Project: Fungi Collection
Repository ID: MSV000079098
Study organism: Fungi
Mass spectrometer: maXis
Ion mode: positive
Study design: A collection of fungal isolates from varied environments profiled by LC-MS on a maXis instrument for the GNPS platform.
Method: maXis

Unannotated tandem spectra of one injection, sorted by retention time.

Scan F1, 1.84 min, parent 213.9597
# mz	RelativeIntensity
137.0003	100
146.0059	94
116.0057	47
106.9994	39
176.0019	38
147.0047	23
137.9986	17
125.0109	17
97.9930	16
177.0051	9
107.9955	8
117.0014	8
147.9990	7
108.9882	6
155.0138	4
126.0053	4
98.9870	4
101.9503	4

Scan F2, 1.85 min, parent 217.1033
# mz	RelativeIntensity
146.0052	100
116.0053	72
106.9999	59
136.9988	57
137.9992	27
176.0064	25
139.0000	22
97.9933	20
147.0050	18
117.0055	13
125.0109	11
118.0004	10
217.1012	9
108.9935	9
108.0019	9
146.1647	8
177.0103	8
159.0036	6

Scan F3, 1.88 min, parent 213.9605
# mz	RelativeIntensity
137.0004	100
146.0059	90
116.0054	60
107.0004	28
176.0081	26
97.9958	17
137.9973	16
147.0063	15
177.0082	13
116.9995	7
107.9959	5
125.0087	4
117.9980	4
138.9875	4
108.9928	3

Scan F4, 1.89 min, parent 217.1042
# mz	RelativeIntensity
146.0067	100
137.0013	59
106.9990	38
116.0038	32
97.9940	26
176.0094	25
147.0020	20
107.9954	14
140.0098	12
177.0056	12
137.9991	11
90.9847	9
108.9943	9
138.9976	9
117.0015	8
145.9704	8
140.9390	7
148.0016	6

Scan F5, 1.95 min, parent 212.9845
# mz	RelativeIntensity
146.0058	100
137.0022	89
106.9992	42
116.0056	35
176.0051	22
125.0074	13
97.9937	11
107.9877	8
138.0043	5
98.9828	5

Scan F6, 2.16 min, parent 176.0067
# mz	RelativeIntensity
107.0005	100
116.0050	89
146.0066	58
137.0003	48
97.9947	45
147.0038	14
125.0099	12
137.9977	12
107.9963	11
117.0046	9
98.9894	8
117.9993	6
100.9972	4
136.9012	4
90.9829	4
108.9975	3
99.9844	3
139.9970	3

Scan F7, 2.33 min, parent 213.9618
# mz	RelativeIntensity
146.0046	100
136.9978	68
116.0054	56
107.0005	37
97.9945	33
176.0025	32
147.0023	30
137.9986	22
107.9920	16
125.0128	13
108.9901	11
117.0080	10
177.0033	9
155.0188	6
98.9857	6
137.0500	6
178.0049	6
99.9823	5

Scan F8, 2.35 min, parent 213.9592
# mz	RelativeIntensity
146.0066	100
136.9995	65
116.0041	62
107.0000	42
97.9968	25
137.9973	23
176.0054	19
177.0066	15
125.0079	13
147.0087	13
155.0116	9
107.9992	8
116.9961	8
90.9829	7
146.9916	6
138.9967	5
146.0949	5

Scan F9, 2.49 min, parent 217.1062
# mz	RelativeIntensity
146.0064	100
136.9985	51
116.0058	50
107.0010	46
176.0082	42
147.0050	23
138.0003	15
217.1040	15
125.0163	14
133.0033	10
155.0126	10
140.0061	9
117.0022	9
148.0042	8
124.9598	8
140.9938	7
119.0272	6
177.0067	6

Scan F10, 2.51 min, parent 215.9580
# mz	RelativeIntensity
146.0061	100
137.0013	82
116.0047	45
106.9988	39
97.9937	31
176.0051	25
147.0030	23
137.9971	19
125.0053	15
178.0064	8
148.0081	8
177.0040	7
90.9855	6
98.9903	6
99.9803	6
117.9997	5
107.9977	5
140.0095	5

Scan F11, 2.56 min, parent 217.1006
# mz	RelativeIntensity
146.0050	100
136.9991	100
106.9993	34
137.9955	32
116.0038	29
176.0067	29
97.9973	28
147.0050	27
217.1006	26
140.0076	24
107.9937	14
98.9893	13
125.0097	12
178.0005	11
118.0040	10
138.9902	10
117.0031	9
176.9936	6

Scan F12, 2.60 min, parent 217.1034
# mz	RelativeIntensity
146.0062	100
137.0002	80
116.0060	46
176.0097	44
107.0000	39
138.0002	38
147.0036	29
140.0033	27
217.1016	20
97.9985	18
117.0034	17
148.0032	12
107.9953	11
125.0134	11
177.0059	9
108.9950	7
117.9953	6
140.9880	6

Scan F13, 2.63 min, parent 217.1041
# mz	RelativeIntensity
146.0058	100
116.0053	59
137.0015	59
147.0051	45
107.0000	42
138.0016	18
97.9949	18
177.0055	14
125.0093	13
118.0033	12
117.0021	10
108.9925	10
176.0068	9
158.9523	9
217.1019	9
144.0101	7
159.0076	7
99.9889	6

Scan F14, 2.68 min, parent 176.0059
# mz	RelativeIntensity
116.0058	100
136.9997	81
106.9995	77
146.0046	74
97.9955	46
125.0087	20
117.0022	17
147.0048	15
107.9978	15
98.9930	11
101.0065	11
117.9983	8
138.9898	8
137.9976	8
99.9842	7
126.0132	7
90.9815	7
129.9872	5

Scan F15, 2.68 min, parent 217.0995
# mz	RelativeIntensity
146.0069	100
116.0053	55
137.0000	48
176.0073	32
106.9990	26
147.0053	19
137.9958	16
107.9924	13
98.9896	12
138.9928	12
97.9942	11
118.0011	11
108.9947	10
177.0103	9
148.0028	9
125.0125	9
140.0126	9
124.9967	8

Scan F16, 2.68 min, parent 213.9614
# mz	RelativeIntensity
136.9998	100
146.0059	93
116.0042	52
176.0079	42
107.0002	42
97.9959	36
147.0079	18
137.9981	16
99.9891	13
125.0082	11
107.9985	10
177.0076	10
146.0998	8
117.0017	7
108.9952	6

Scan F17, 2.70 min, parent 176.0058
# mz	RelativeIntensity
116.0059	100
106.9993	84
146.0065	61
137.0003	36
97.9935	28
107.9963	13
147.0036	11
117.0003	11
125.0086	9
138.0013	8
98.9859	8
117.9999	5
100.9981	5
118.9402	4
137.0297	4
99.9874	3
109.9957	3
140.0077	3

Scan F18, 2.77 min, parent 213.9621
# mz	RelativeIntensity
137.0006	100
146.0072	96
106.9998	35
116.0042	33
176.0081	21
137.9949	20
147.0057	19
97.9939	17
125.0142	14
117.0081	8
129.9803	5
108.9935	4
145.9694	4
124.9995	4
176.9912	4
177.0124	3

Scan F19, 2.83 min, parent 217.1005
# mz	RelativeIntensity
146.0061	100
136.9993	56
116.0052	39
97.9961	21
138.0012	21
176.0067	20
108.9870	16
140.9910	16
116.9994	12
106.9997	12
147.0025	12
159.0035	11
140.0042	9
176.9989	8
147.9980	6
99.9888	6
138.9882	5

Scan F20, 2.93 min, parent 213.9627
# mz	RelativeIntensity
146.0067	100
136.9992	73
116.0042	40
176.0082	39
107.0003	33
137.9966	20
97.9962	14
107.9965	10
176.9936	10
125.0046	6
99.9918	5
147.0041	5
116.9993	5
136.9404	5
108.9981	5

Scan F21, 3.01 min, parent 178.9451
# mz	RelativeIntensity
101.0050	100
140.0079	20
117.0015	19
116.0052	18
147.0054	18
148.0041	16
107.9977	15
118.0009	15
141.0056	14
99.9930	14
137.9957	14
97.9928	12
108.9993	10
106.9919	10
137.0016	9
158.9965	8
98.9885	8
68.0166	7

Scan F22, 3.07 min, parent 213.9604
# mz	RelativeIntensity
146.0073	100
136.9992	79
116.0052	44
176.0071	40
106.9997	24
147.0070	16
137.9911	16
117.0055	15
97.9932	8
125.0082	8
98.9861	8
177.0057	8
136.9564	5
168.9913	5
99.9854	4

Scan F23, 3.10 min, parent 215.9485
# mz	RelativeIntensity
146.0060	100
137.0000	80
116.0063	56
107.0004	38
176.0015	29
125.0131	19
147.0048	18
97.9947	17
116.9984	14
137.9985	11
138.9922	10
177.0053	9
140.0115	8
117.9989	6
127.0063	5
147.9979	5
99.9816	5
107.9941	5

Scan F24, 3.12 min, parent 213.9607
# mz	RelativeIntensity
136.9991	100
146.0058	81
176.0072	46
106.9994	45
116.0037	29
138.0030	19
147.0004	14
107.9990	12
117.0035	11
97.9946	11
176.9966	11
125.0118	7
98.9903	5
116.9541	5

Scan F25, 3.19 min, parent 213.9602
# mz	RelativeIntensity
137.0002	100
116.0056	60
146.0055	57
106.9992	36
97.9935	22
176.0055	22
138.0003	18
147.0041	14
108.9949	14
98.9939	11
90.9837	9
99.9904	9
117.0017	8
107.9902	7
125.0083	5
176.9930	5
117.9957	4

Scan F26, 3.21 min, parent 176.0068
# mz	RelativeIntensity
107.0000	100
116.0065	74
146.0062	66
97.9951	50
137.0010	50
125.0144	22
107.9936	13
117.0058	12
147.0007	12
137.9958	12
134.9733	10
108.9910	8
147.9986	8
118.0027	8
106.9548	7
98.9889	6
87.0360	5
139.9942	4

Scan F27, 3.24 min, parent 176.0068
# mz	RelativeIntensity
116.0061	100
146.0064	79
106.9992	77
137.0010	67
97.9949	49
125.0109	19
89.9853	13
117.0026	12
137.9955	11
147.0064	10
147.9998	8
126.0080	8
99.9867	7
107.9968	7
118.0027	6
108.9952	4
156.9647	4
139.0000	4

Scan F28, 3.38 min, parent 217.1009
# mz	RelativeIntensity
146.0065	100
137.0003	73
116.0034	35
107.0008	25
137.9944	25
147.0045	24
97.9935	20
125.0129	15
138.9933	14
176.0052	14
107.9969	13
155.0124	10
140.9961	10
117.0016	8
140.0114	7
177.0065	6
148.0076	6
146.0627	6

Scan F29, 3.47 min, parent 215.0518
# mz	RelativeIntensity
146.0067	100
136.9987	74
116.0045	35
106.9986	31
176.0028	27
97.9935	24
147.0033	16
177.0056	12
117.0025	11
125.0095	10
138.9945	9
148.0055	9
108.0003	6
177.9926	6
140.0066	6
108.9892	5
117.9998	4
137.9928	4

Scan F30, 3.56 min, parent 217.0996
# mz	RelativeIntensity
146.0060	100
137.0028	58
116.0060	45
147.0045	25
106.9971	25
117.0011	17
176.0082	14
137.9967	14
125.0104	10
176.9957	9
140.0150	8
158.9463	8
138.9982	8
108.0014	8
147.9975	6
97.9938	5
108.9933	5

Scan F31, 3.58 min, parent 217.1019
# mz	RelativeIntensity
146.0051	100
137.0000	60
116.0051	55
176.0062	32
147.0026	31
106.9986	29
97.9947	26
117.0013	17
140.9967	14
148.0011	13
138.0012	11
107.9959	11
138.9995	11
99.9864	7
108.9949	7
155.0066	6
118.0046	5
177.0004	5

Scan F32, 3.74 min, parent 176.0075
# mz	RelativeIntensity
116.0043	100
146.0061	87
107.0009	74
137.0007	54
97.9957	48
137.9981	24
116.9990	20
125.0105	15
107.9945	11
138.9944	10
147.0038	9
148.0025	5
127.0041	5
99.9864	4
98.9895	4
108.9928	4
100.9783	3
137.0834	3

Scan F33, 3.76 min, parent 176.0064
# mz	RelativeIntensity
116.0046	100
146.0052	79
107.0001	72
97.9957	60
136.9994	49
147.0032	23
116.9991	22
125.0135	21
137.9952	9
99.9915	8
107.9971	8
98.9903	7
109.0000	6
117.9937	6
138.9958	6
148.0021	5
101.0063	4
138.9713	4

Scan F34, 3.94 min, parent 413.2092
# mz	RelativeIntensity
413.2036	100
294.0586	6
266.0481	6
179.9577	5
133.1043	5
337.1332	5
333.1673	4
257.9859	4
337.2237	3
317.0738	3

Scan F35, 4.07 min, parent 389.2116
# mz	RelativeIntensity
177.0863	100
207.0990	74
283.1488	67
359.1810	22
154.9423	16
178.0866	15
232.9452	14
152.9478	13
308.9480	11
208.0947	10
248.9638	10
284.1622	10
230.9608	10
170.9504	9
360.1971	9
251.9087	8
284.1202	7
377.1991	7

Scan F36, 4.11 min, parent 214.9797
# mz	RelativeIntensity
146.0067	100
137.0010	65
176.0058	44
106.9997	41
97.9944	28
116.0056	25
137.9975	19
147.0058	19
176.9995	14
125.0103	8
138.9955	8
99.9914	8
148.0064	8
117.0019	5
117.9986	4
136.9659	4
126.0112	4

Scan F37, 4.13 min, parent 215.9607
# mz	RelativeIntensity
146.0052	100
136.9998	91
116.0049	45
107.0015	44
176.0073	36
97.9943	17
147.0036	15
177.0039	12
178.0022	11
117.0003	9
108.9986	9
89.9851	9
137.9974	9
125.0090	9
138.9976	6
118.0068	6
151.1787	6
175.9525	5

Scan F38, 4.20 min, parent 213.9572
# mz	RelativeIntensity
146.0056	100
136.9998	78
116.0039	41
106.9982	40
176.0084	23
97.9946	17
147.0002	13
125.0083	12
107.9844	9
117.0009	8
177.0101	8
98.9856	8
137.9951	7
108.9947	6
99.9890	5
155.0137	4
107.9988	4

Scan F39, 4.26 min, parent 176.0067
# mz	RelativeIntensity
116.0056	100
146.0062	68
106.9998	65
136.9996	56
97.9946	46
117.0052	12
125.0097	11
147.0047	10
137.9983	8
101.0037	7
107.9987	6
148.0036	6
98.9923	6
108.9972	5
154.9961	5
117.9908	4
90.9809	4
138.9928	4

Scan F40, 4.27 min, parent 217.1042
# mz	RelativeIntensity
146.0072	100
116.0055	60
107.0003	47
137.0001	38
147.0082	27
125.0135	20
137.9983	16
140.0112	11
108.9884	11
117.0060	10
176.0070	10
140.9958	10
98.9948	9
178.0004	7
117.9914	7
126.0095	7
148.0016	7
177.0051	6

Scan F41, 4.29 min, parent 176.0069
# mz	RelativeIntensity
116.0054	100
146.0069	75
106.9996	69
136.9999	66
97.9937	33
125.0073	16
147.0046	16
117.0045	15
107.9996	9
137.9980	9
117.9959	5
138.9951	5
147.9996	5
98.9883	4
99.9853	4
140.0073	4
126.0129	4
115.9695	3

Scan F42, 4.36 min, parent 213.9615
# mz	RelativeIntensity
136.9992	100
146.0058	82
116.0056	65
106.9994	33
176.0058	27
97.9948	17
125.0088	13
147.0071	12
177.0017	8
98.9909	7
137.9945	7
51.9298	5
107.9892	5
108.9903	5
136.9675	5
89.9783	4

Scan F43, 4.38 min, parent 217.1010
# mz	RelativeIntensity
136.9999	100
146.0048	69
106.9994	39
116.0051	35
176.0071	32
97.9964	25
137.9991	24
107.9989	18
108.9956	16
125.0121	14
146.9986	14
117.0002	13
176.9981	12
118.0066	12
140.0100	11
159.0105	10
139.0025	9
99.9916	7

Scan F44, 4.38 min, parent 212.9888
# mz	RelativeIntensity
146.0061	100
136.9984	71
116.0053	47
106.9988	28
97.9948	21
176.0081	21
147.0067	11
125.0077	8
137.0305	8

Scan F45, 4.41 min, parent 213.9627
# mz	RelativeIntensity
137.0011	100
146.0052	99
176.0068	37
116.0056	33
147.0063	24
137.9991	22
106.9956	17
177.0038	11
97.9931	10
125.0137	10
134.9855	9
107.9959	6
117.0043	6
116.9684	5
108.9898	5

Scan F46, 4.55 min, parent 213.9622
# mz	RelativeIntensity
137.0004	100
146.0063	72
116.0035	41
106.9991	30
97.9948	20
176.0048	14
147.0052	14
125.0136	11
117.0011	11
99.9867	8
98.9952	5
129.9926	5
137.9925	4

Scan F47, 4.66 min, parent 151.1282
# mz	RelativeIntensity
135.1043	100
134.0963	50
136.1029	15
138.0138	14
121.0878	12
108.0158	11
129.0097	10
120.0799	9
122.0082	7

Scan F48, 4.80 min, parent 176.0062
# mz	RelativeIntensity
106.9995	100
116.0055	96
137.0002	86
146.0070	66
97.9936	37
125.0103	18
137.9979	17
147.0048	13
108.0007	11
116.9993	9
108.9940	8
98.9936	7
117.9993	5
89.9757	3
142.9672	3
148.0005	3
99.9927	3
138.9968	3

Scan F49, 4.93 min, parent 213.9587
# mz	RelativeIntensity
146.0068	100
136.9994	70
116.0036	35
106.9980	26
97.9953	22
176.0073	22
137.9988	16
176.9965	10
146.9995	7
98.9853	6
117.0030	6
137.0489	5
89.9731	5
125.0066	5

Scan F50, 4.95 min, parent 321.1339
# mz	RelativeIntensity
162.9707	100
180.9812	34
241.9888	33
240.9852	25
242.9596	14
163.9795	14
181.9956	11
258.9940	10
245.0741	9
148.9645	8
164.9687	8
198.9936	7
262.0053	6
147.9423	5

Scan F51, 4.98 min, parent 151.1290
# mz	RelativeIntensity
135.1019	100
134.0964	33
151.1285	32
136.1059	28
90.0056	15
129.0096	11
106.0650	11
137.1124	10
138.0116	10
100.9997	9
108.0107	9

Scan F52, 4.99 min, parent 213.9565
# mz	RelativeIntensity
146.0073	100
136.9989	68
116.0028	44
107.0002	40
176.0042	37
97.9918	25
147.0062	20
137.9967	19
125.0117	11
126.0095	7
116.9925	7
138.9907	6
108.9993	6
177.0066	6
147.9978	5

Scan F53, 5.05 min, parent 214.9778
# mz	RelativeIntensity
146.0073	100
136.9998	90
176.0078	39
107.0008	31
116.0053	31
97.9942	22
138.0002	19
125.0129	19
147.0038	14
177.0032	10
118.0076	10
147.9960	10
90.9848	7
116.9990	5
175.9730	5

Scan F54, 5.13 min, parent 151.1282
# mz	RelativeIntensity
135.1024	100
134.0959	30
136.1034	30
151.1278	30
138.0164	21
108.0214	12
91.0534	9
134.0137	9
100.0105	9

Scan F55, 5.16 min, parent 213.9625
# mz	RelativeIntensity
146.0054	100
136.9994	82
116.0046	57
176.0082	40
106.9994	38
97.9927	33
147.0050	12
137.9977	11
137.0317	9
108.9936	9
138.0189	8
117.0068	7
177.0053	7
107.9939	7
125.0063	6
90.9820	5

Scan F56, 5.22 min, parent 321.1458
# mz	RelativeIntensity
162.9712	100
180.9854	49
240.9879	45
258.9951	19
242.9836	18
164.9731	16
241.9932	15
163.9787	15
182.9688	12
184.9747	11
182.9885	11
244.9781	10
181.9813	9
241.9694	7
152.9871	7

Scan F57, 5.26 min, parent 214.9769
# mz	RelativeIntensity
146.0058	100
136.9995	53
116.0054	49
106.9974	21
147.0038	19
137.9978	18
176.0046	17
116.9980	12
97.9932	12
118.0068	11
126.0099	11
125.0152	10
139.0012	7
134.9831	7
108.0022	5

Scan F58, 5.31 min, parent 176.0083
# mz	RelativeIntensity
106.9997	100
146.0076	90
116.0057	90
137.0015	61
97.9941	46
147.0017	13
117.0011	12
107.9994	11
108.9969	10
137.9990	10
125.0133	9
148.0126	8
126.0082	6
99.9828	6
100.9920	5
138.9949	4
139.9977	3
155.0159	3

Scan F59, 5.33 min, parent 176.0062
# mz	RelativeIntensity
146.0082	100
137.0007	87
116.0057	78
107.0002	64
97.9948	47
107.9960	14
125.0104	14
137.9959	14
117.0051	12
147.0080	8
98.9942	8
90.9850	6
117.9962	6
136.9026	4
118.9461	3
138.9998	3
139.0684	3
148.0065	3

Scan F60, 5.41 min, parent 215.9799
# mz	RelativeIntensity
146.0071	100
137.0005	54
116.0033	48
107.0002	28
176.0026	23
147.0040	21
148.0024	15
97.9956	14
138.9848	13
137.9984	13
125.0085	12
107.9930	11
108.9918	9
115.8761	6
116.9941	6
99.9941	5
140.9960	5
177.0022	4

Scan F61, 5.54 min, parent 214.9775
# mz	RelativeIntensity
146.0050	100
137.0009	77
116.0041	40
106.9997	30
147.0035	24
97.9945	16
176.0080	14
137.9997	10
108.9933	6
148.0044	6
137.0861	6
138.9984	6
176.9999	6
99.9858	5
117.0011	5
178.0069	5

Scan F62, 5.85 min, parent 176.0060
# mz	RelativeIntensity
116.0050	100
146.0055	71
106.9995	65
97.9944	43
137.0022	40
117.0023	17
125.0089	10
147.0015	9
126.0070	8
108.9966	8
107.9953	8
90.9873	8
117.9998	8
98.9958	7
116.0441	6
148.0029	6
138.9956	5
99.9936	5

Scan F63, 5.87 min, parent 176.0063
# mz	RelativeIntensity
116.0048	100
146.0070	71
137.0009	56
106.9999	47
97.9921	28
117.0041	16
147.0018	13
137.9968	11
107.9982	10
125.0098	8
138.9967	7
118.0003	6
100.9974	4
90.9798	3
99.9854	3
98.9853	3
140.0081	3
126.0069	3

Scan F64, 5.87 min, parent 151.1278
# mz	RelativeIntensity
135.1021	100
120.0786	45
134.0953	42
108.0151	24
151.1303	21
136.1035	15
129.0153	11

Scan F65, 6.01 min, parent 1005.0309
# mz	RelativeIntensity
515.2614	100
516.2613	26
512.2509	15
512.7549	13
512.7242	12
758.8610	8
758.3798	7
513.2552	7
504.2550	4
758.9064	4

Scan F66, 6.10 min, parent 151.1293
# mz	RelativeIntensity
135.1034	100
151.1307	41
134.0939	35
136.1065	23
139.0153	23
120.0817	13
137.1145	8

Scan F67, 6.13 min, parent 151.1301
# mz	RelativeIntensity
135.1046	100
134.0899	21
120.0853	20
151.1318	19
136.1059	11
108.0145	7
138.0220	7
99.0107	6
120.0730	5

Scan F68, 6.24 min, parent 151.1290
# mz	RelativeIntensity
135.1037	100
151.1265	32
134.0967	31
136.1045	19
120.0757	18
138.0276	14
99.0139	10
117.0059	10
108.0187	9
130.0141	9
131.0069	8
129.0134	7

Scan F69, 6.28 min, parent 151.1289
# mz	RelativeIntensity
135.1031	100
134.0970	49
151.1312	31
136.1056	28
121.0830	15
139.0161	12
120.0783	11
138.0059	10
148.1105	8

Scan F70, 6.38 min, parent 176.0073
# mz	RelativeIntensity
116.0042	100
106.9985	89
137.0003	71
97.9946	55
146.0073	54
125.0091	21
99.9913	10
147.0031	9
137.9954	9
107.9968	9
108.9939	8
117.0056	7
137.1625	5
98.9833	5
98.9694	4
148.0050	4
134.9738	4
109.9875	4

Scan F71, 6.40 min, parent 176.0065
# mz	RelativeIntensity
116.0048	100
106.9998	59
146.0058	57
136.9998	50
97.9924	23
125.0110	17
117.0041	16
107.9986	14
147.0047	13
137.9995	9
98.9908	6
117.9989	6
99.9964	5
134.9738	4
155.0214	4
109.9953	4
137.0322	3
138.9927	3

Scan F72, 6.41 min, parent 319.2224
# mz	RelativeIntensity
162.9728	100
240.9828	40
180.9833	26
164.9713	17
241.9872	9
163.9781	8
242.9748	8
182.9789	6
301.2172	4
243.1046	4
116.9734	4
198.9988	4
147.9381	4
181.9939	4

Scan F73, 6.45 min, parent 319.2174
# mz	RelativeIntensity
162.9725	100
240.9823	47
180.9804	46
198.9930	14
163.9754	12
242.9854	8
301.2123	8
181.9796	8
317.2111	7
182.9731	6
241.9884	6
164.9559	4
199.9970	4
258.9651	4
258.9943	4

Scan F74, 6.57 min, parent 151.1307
# mz	RelativeIntensity
135.1031	100
134.0981	65
151.1300	41
136.1086	20
120.0817	17
148.1064	9
145.9272	7
